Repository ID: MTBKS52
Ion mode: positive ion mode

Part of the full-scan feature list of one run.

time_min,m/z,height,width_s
5.12,552.258,1.7e1,4
5.14,191.153,2.8e1,4
5.17,639.204,2.3e1,4
5.17,112.019,1.9e1,9
5.17,799.180,4.3e1,5
5.18,297.225,9.1e0,3
5.19,102.094,2.0e1,3
5.19,111.983,1.3e1,7
5.20,130.975,3.2e1,3
5.20,201.017,2.4e1,9
5.20,110.023,1.6e1,5
5.20,100.509,9.1e0,6
5.21,186.964,2.6e1,9
5.22,209.163,4.2e1,3
5.23,105.039,3.2e1,4
5.23,155.009,3.0e1,15
5.23,191.153,1.6e1,3
5.24,354.106,4.3e1,6
5.24,115.968,1.1e1,7
5.24,843.188,1.1e1,3
5.25,111.987,1.3e1,3
5.26,201.012,2.7e1,9
5.27,773.250,8.1e0,5
5.28,515.130,9.1e0,5
5.29,522.264,4.2e1,5
5.29,130.969,3.5e1,6
5.29,525.134,3.2e1,4
5.29,633.090,2.1e1,4
5.29,137.990,4.1e0,3
5.30,955.260,2.7e1,3
5.30,186.963,1.9e1,3
5.30,546.054,1.5e1,3
5.30,182.197,6.1e0,6
5.32,142.968,1.1e1,8
5.33,846.227,2.1e1,4
5.33,832.214,5.1e0,5
5.34,111.993,1.4e1,5
5.34,171.997,9.1e0,4
5.34,102.096,2.8e1,25
5.34,209.159,2.3e1,4
5.34,100.013,4.1e0,5
5.35,416.281,2.4e1,4
5.35,266.078,2.1e1,4
5.35,111.526,7.1e0,5
5.35,184.989,6.1e0,5
5.38,110.024,1.8e1,6
5.38,625.194,5.1e0,5
5.39,835.278,2.4e1,4
5.39,114.980,8.7e0,4
5.39,236.176,7.1e0,4
5.39,126.966,6.1e0,5
5.40,143.965,1.3e1,4
5.41,102.022,9.8e0,8
5.43,159.973,1.0e1,2
5.43,149.960,5.6e0,5
5.43,140.968,4.1e0,4
5.44,115.970,1.1e1,3
5.45,128.959,3.7e1,6
5.45,111.988,1.7e1,14
5.45,115.966,1.3e1,4
5.46,719.234,3.5e1,3
5.46,112.020,2.0e1,3
5.48,155.005,4.0e1,15
5.48,209.087,8.1e0,6
5.49,140.998,5.1e0,4
5.50,117.941,7.1e0,5
5.50,182.987,1.8e1,5
5.50,655.184,1.0e1,6
5.50,111.521,8.1e0,8
5.51,745.211,3.2e1,3
5.51,100.514,1.4e1,8
5.51,159.974,8.1e0,3
5.51,171.999,7.1e0,10
5.51,147.974,4.6e0,2
5.52,186.964,2.6e1,4
5.52,202.021,4.1e0,5
5.53,331.088,2.5e1,5
5.53,771.218,1.6e1,4
5.53,451.230,1.5e1,4
5.54,788.138,7.1e0,5
5.59,128.955,3.9e1,4
5.60,114.971,6.1e0,4
5.61,182.990,2.0e1,4
5.61,158.009,1.9e1,4
5.61,757.243,6.1e0,4
5.62,128.957,4.2e1,8
5.62,721.224,7.1e0,4
5.64,149.957,8.1e0,4
5.65,145.938,1.4e1,4
5.66,112.023,2.1e1,7
5.67,114.973,7.5e0,6
5.67,102.092,1.7e1,6
5.67,169.985,1.6e1,5
5.68,567.183,3.5e1,5
5.68,112.019,2.0e1,4
5.68,110.023,1.7e1,18
5.68,100.511,1.0e1,5
5.68,139.994,9.1e0,5
5.69,158.007,1.3e1,12
5.72,111.989,1.4e1,3
